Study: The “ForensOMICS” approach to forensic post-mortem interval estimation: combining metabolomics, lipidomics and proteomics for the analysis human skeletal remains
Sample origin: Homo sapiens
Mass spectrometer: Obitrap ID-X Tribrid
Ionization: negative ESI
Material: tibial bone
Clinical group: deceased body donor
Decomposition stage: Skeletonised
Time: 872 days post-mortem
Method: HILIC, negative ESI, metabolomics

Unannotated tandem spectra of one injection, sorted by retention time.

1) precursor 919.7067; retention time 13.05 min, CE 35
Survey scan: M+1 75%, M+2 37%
# Product m/z	INTENSITY
609.507	22
610.510	35
741.604	195
742.607	999
874.703	446

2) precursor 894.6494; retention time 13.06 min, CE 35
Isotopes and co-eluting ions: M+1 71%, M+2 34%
# Product m/z	INTENSITY
102.919	474
112.072	471
168.932	634
331.703	679
379.273	795
742.305	999
782.188	877

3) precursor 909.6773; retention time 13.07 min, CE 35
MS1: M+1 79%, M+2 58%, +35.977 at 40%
# Product m/z	INTENSITY
101.126	470
110.084	558
144.064	639
167.871	744
242.022	925
254.729	837
334.161	895
382.760	882
591.796	932
793.356	921
828.722	999
832.553	915

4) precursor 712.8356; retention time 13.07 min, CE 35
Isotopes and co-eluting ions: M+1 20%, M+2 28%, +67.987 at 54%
# Product m/z	INTENSITY
83.006	157
100.968	153
146.961	167
174.956	794
176.155	180
186.033	153
231.029	154
259.161	150
293.730	156
304.915	999
372.901	316
435.368	161
440.890	293
655.329	170

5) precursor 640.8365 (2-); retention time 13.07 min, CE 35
# Product m/z	INTENSITY
147.297	322
147.305	583
147.316	858
147.324	303
164.926	703
173.401	594
173.410	999
174.955	723
232.914	606
242.942	511
300.900	561
368.887	846
436.876	332
1154.482	272

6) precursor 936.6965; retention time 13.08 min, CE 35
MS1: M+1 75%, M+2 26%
# Product m/z	INTENSITY
172.972	749
174.085	636
195.808	708
234.867	749
357.408	999
399.911	783
469.425	913
549.113	833
549.254	858
613.394	898
635.416	882
745.843	915
771.374	965
795.965	955

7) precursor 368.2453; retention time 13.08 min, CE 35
# Product m/z	INTENSITY
62.959	260
178.070	309
183.050	281
199.045	393
224.076	751
295.702	318
296.097	514
324.092	999

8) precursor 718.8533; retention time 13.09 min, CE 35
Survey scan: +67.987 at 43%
# Product m/z	INTENSITY
108.883	198
146.961	194
174.957	999
206.825	197
242.943	303
310.932	330
378.920	259
399.723	215
627.757	250
672.361	260

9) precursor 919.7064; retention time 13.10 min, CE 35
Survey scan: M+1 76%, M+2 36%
# Product m/z	INTENSITY
610.509	28
741.604	227
742.607	999
874.703	416

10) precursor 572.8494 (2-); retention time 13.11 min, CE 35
# Product m/z	INTENSITY
164.926	720
173.400	283
173.409	999
174.955	823
232.913	494
242.942	299
247.995	135
254.898	130
300.900	598
301.415	137
310.930	135
368.888	648
403.597	146
526.333	207

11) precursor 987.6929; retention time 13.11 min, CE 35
# Product m/z	INTENSITY
112.985	32
166.853	21
333.655	21
630.956	25
687.486	38
819.576	31
941.780	999
941.870	23

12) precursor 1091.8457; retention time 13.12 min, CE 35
# Product m/z	INTENSITY
109.067	544
130.075	644
156.156	742
168.123	739
210.795	802
211.227	799
316.211	819
328.228	858
341.167	913
681.849	999
837.451	890

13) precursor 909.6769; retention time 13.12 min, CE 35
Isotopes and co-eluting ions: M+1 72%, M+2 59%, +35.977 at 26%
# Product m/z	INTENSITY
97.004	529
135.851	584
137.980	753
171.875	669
173.948	741
174.933	731
187.164	846
199.053	719
200.949	847
262.162	779
330.249	877
452.252	899
491.441	972
792.246	999

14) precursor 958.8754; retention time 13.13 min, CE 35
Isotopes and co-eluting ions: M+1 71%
# Product m/z	INTENSITY
100.110	126
100.950	116
100.970	115
281.247	999
441.678	242
534.221	290
612.832	210
832.333	230
887.498	254

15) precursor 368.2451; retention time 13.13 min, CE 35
# Product m/z	INTENSITY
183.050	407
224.076	697
270.951	425
292.727	466
296.097	999
324.092	961

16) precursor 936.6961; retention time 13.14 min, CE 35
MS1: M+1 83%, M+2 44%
# Product m/z	INTENSITY
94.102	526
101.972	516
104.888	581
112.133	582
126.164	614
192.086	757
196.882	824
197.032	947
246.229	869
357.349	910
523.308	999
886.193	976

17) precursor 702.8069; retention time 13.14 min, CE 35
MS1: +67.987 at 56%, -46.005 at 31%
# Product m/z	INTENSITY
100.943	317
107.027	370
124.891	356
164.927	480
171.040	380
174.956	999
210.774	402
294.885	617
304.915	763
343.275	351
465.749	341
570.930	489

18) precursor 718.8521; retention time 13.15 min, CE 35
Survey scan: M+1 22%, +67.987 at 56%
# Product m/z	INTENSITY
82.949	178
174.956	999
242.944	480
310.931	328
378.918	356
606.553	231
618.712	222
622.242	174

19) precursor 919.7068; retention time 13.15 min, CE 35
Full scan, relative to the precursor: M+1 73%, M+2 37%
# Product m/z	INTENSITY
610.511	27
741.603	210
742.607	999
874.703	380

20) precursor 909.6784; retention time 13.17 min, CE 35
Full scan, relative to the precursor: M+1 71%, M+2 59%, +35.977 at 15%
# Product m/z	INTENSITY
99.986	484
119.067	517
122.037	681
146.043	674
173.180	773
182.162	749
294.161	999
315.729	915
423.840	899
591.565	889

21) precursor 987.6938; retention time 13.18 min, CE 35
# Product m/z	INTENSITY
112.985	35
253.285	22
320.392	22
472.249	21
567.904	21
687.484	30
705.068	21
796.643	21
855.205	29
923.766	24
941.780	999

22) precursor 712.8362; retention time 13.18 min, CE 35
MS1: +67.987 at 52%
# Product m/z	INTENSITY
174.957	665
262.900	146
304.915	999
416.788	188
440.891	208
519.098	165

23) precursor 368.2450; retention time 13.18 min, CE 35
# Product m/z	INTENSITY
99.063	405
147.907	390
224.077	427
232.758	387
324.091	999

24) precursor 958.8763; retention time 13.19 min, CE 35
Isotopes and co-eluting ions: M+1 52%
# Product m/z	INTENSITY
100.926	266
102.861	255
116.040	242
181.099	336
219.894	376
255.214	511
281.248	999
396.669	456
424.028	503
453.329	462
858.668	477

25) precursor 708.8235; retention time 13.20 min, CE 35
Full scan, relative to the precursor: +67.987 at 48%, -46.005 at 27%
# Product m/z	INTENSITY
84.985	332
96.856	249
126.983	262
130.972	308
142.975	281
164.928	999
192.091	264
239.240	269
275.145	298
312.803	356
368.891	372
403.722	274
648.628	316
681.264	359

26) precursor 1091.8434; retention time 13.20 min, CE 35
# Product m/z	INTENSITY
122.918	554
129.032	549
147.827	594
185.079	773
189.942	885
388.175	781
563.547	999
822.805	978

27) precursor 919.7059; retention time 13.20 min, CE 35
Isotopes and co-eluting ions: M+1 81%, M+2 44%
# Product m/z	INTENSITY
610.508	21
741.604	185
742.607	999
874.703	412

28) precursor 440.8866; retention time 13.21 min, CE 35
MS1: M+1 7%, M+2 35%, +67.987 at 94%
# Product m/z	INTENSITY
85.047	37
89.048	35
93.102	36
113.018	40
128.848	35
131.994	40
146.960	316
174.955	999
201.990	40
247.962	37
304.912	890
400.967	42
409.404	37

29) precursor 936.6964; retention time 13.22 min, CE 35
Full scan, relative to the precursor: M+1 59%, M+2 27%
# Product m/z	INTENSITY
97.116	453
121.963	510
123.154	501
142.132	603
193.115	700
195.992	711
196.040	630
229.063	623
233.846	711
248.196	738
283.823	835
492.589	973
509.431	805
648.650	999

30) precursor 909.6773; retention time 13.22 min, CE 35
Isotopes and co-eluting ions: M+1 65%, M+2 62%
# Product m/z	INTENSITY
97.122	450
108.930	549
235.943	761
330.807	839
331.395	919
386.848	818
417.203	880
619.461	999

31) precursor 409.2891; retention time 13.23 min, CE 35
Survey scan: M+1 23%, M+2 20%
# Product m/z	INTENSITY
89.009	111
97.421	101
120.690	119
126.028	108
173.400	227
173.409	999
317.407	125
327.287	120

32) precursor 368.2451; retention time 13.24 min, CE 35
# Product m/z	INTENSITY
64.885	221
193.139	242
217.893	271
224.076	541
240.004	240
296.097	387
324.092	999

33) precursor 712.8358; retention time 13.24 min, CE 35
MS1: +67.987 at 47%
# Product m/z	INTENSITY
93.064	136
150.905	186
174.956	734
304.914	999
329.869	182
372.902	341
536.824	151

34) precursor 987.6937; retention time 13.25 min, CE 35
# Product m/z	INTENSITY
112.985	47
204.995	20
557.130	24
583.240	24
656.496	23
687.484	52
700.661	25
844.853	29
941.780	999

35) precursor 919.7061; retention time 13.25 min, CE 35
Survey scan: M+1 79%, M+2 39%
# Product m/z	INTENSITY
610.510	37
741.605	222
742.607	999
874.703	451

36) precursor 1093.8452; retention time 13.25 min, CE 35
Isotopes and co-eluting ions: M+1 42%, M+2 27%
# Product m/z	INTENSITY
104.076	422
109.147	413
114.876	459
165.796	632
172.182	604
220.916	591
236.044	770
256.015	759
397.480	747
537.963	835
657.182	752
687.244	999
970.124	793
1069.676	848

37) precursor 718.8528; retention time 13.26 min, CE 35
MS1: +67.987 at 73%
# Product m/z	INTENSITY
108.903	180
144.136	209
174.956	999
242.944	523
310.932	382
331.717	216
370.774	230
378.918	426
470.195	214
558.881	237

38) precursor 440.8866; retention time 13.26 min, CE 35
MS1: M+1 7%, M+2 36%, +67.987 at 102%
# Product m/z	INTENSITY
77.908	40
146.960	343
149.048	33
174.955	999
180.002	35
304.913	723

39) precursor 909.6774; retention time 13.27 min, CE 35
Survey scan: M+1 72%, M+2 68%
# Product m/z	INTENSITY
93.033	339
99.870	423
137.028	694
302.806	999
382.672	816
680.909	896
775.374	937
836.269	800

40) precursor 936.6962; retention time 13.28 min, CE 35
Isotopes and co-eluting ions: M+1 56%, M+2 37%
# Product m/z	INTENSITY
126.002	617
181.923	774
201.198	999
214.107	781
223.135	726
231.926	747
247.176	815
263.935	751
493.674	917
506.498	969
546.722	905
614.319	924
673.867	830
767.411	898

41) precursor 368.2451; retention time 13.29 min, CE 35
# Product m/z	INTENSITY
79.957	410
85.997	447
199.044	402
224.076	583
233.887	373
235.136	396
271.124	410
295.992	362
296.097	662
312.713	424
324.091	999

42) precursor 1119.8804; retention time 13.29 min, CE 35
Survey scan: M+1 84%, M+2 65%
# Product m/z	INTENSITY
152.042	58
209.213	84
292.267	74
295.298	77
318.769	69
378.021	78
394.191	79
441.400	71
638.254	78
640.904	89
691.943	79
923.874	76
941.781	999
963.565	78

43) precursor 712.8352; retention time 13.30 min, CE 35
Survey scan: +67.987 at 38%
# Product m/z	INTENSITY
81.106	125
119.986	135
138.080	138
160.926	121
174.957	708
222.903	138
247.723	151
304.915	999
372.901	237
440.890	269
525.192	146

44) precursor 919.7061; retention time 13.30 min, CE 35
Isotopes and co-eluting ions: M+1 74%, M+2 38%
# Product m/z	INTENSITY
610.511	29
741.604	231
742.607	999
874.702	517

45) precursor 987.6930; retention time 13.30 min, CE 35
# Product m/z	INTENSITY
112.985	25
175.914	22
188.029	21
193.810	21
197.783	21
202.004	20
217.946	24
219.063	22
262.271	22
357.030	21
687.484	27
923.761	27
925.622	26
941.781	999

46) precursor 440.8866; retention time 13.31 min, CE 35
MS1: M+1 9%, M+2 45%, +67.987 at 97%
# Product m/z	INTENSITY
120.138	38
146.960	362
174.955	999
194.869	43
227.130	40
255.227	43
266.174	47
304.913	919
330.230	41
350.780	47

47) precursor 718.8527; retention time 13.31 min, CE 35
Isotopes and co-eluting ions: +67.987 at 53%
# Product m/z	INTENSITY
174.957	999
199.917	206
310.931	309
378.920	672
384.304	235
441.792	231

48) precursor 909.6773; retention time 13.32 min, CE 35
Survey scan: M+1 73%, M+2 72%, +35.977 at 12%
# Product m/z	INTENSITY
97.967	537
109.133	523
110.859	558
155.066	764
201.039	761
205.018	771
210.836	836
226.879	791
254.310	886
271.260	953
277.793	999
455.522	887
551.852	914
602.372	998

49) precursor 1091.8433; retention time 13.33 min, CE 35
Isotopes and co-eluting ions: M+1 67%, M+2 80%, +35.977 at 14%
# Product m/z	INTENSITY
108.852	539
121.921	579
129.840	584
162.125	999
225.769	688
510.266	823

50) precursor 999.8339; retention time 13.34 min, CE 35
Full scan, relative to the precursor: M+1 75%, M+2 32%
# Product m/z	INTENSITY
109.123	46
159.995	59
477.264	100
605.758	87
619.485	78
661.966	75
729.543	999
800.093	78
999.834	783

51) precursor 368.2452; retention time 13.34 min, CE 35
# Product m/z	INTENSITY
78.025	278
199.045	551
224.076	378
266.014	340
273.929	292
296.097	708
324.092	999

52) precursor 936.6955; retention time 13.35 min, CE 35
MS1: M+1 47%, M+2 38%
# Product m/z	INTENSITY
110.027	464
117.112	622
144.014	616
185.991	735
239.048	939
282.155	779
422.282	849
429.766	854
494.289	822
612.613	999
697.490	869

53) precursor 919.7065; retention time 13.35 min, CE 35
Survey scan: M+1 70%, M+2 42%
# Product m/z	INTENSITY
609.506	21
610.511	33
741.605	190
742.607	999
874.703	490

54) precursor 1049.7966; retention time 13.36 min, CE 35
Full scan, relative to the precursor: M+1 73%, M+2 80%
# Product m/z	INTENSITY
113.096	470
145.077	644
172.188	583
202.242	653
546.985	747
565.643	999
602.928	739
647.400	806
722.605	797
739.122	713
958.723	751

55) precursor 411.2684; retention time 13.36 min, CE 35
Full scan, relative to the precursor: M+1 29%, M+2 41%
# Product m/z	INTENSITY
78.918	999
88.993	261
119.979	301
159.112	284
177.123	284
293.817	270
328.070	325
355.228	290
368.200	272

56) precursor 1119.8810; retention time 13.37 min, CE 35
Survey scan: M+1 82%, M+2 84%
# Product m/z	INTENSITY
111.091	37
118.009	43
126.141	44
160.149	54
172.176	52
250.210	64
265.918	68
349.268	63
418.657	70
648.482	77
941.781	999

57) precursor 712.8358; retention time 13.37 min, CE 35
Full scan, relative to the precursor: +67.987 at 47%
# Product m/z	INTENSITY
174.956	631
304.915	999
334.012	137
490.866	148
587.773	140

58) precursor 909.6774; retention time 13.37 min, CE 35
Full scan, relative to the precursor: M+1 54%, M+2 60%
# Product m/z	INTENSITY
243.159	825
273.325	793
335.881	776
339.992	938
353.029	769
392.203	790
512.712	999
531.490	801
602.979	939
610.793	837
643.663	860
751.710	831

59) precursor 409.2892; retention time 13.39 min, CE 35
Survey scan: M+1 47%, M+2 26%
# Product m/z	INTENSITY
94.115	918
186.028	798
187.222	979
202.998	813
268.018	808
295.255	999

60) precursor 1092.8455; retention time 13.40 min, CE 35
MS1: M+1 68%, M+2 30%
# Product m/z	INTENSITY
106.949	556
114.990	586
121.057	676
131.143	791
137.011	758
138.982	670
141.178	672
148.807	706
286.990	895
342.317	899
604.560	993
648.577	987
671.532	999
786.335	926
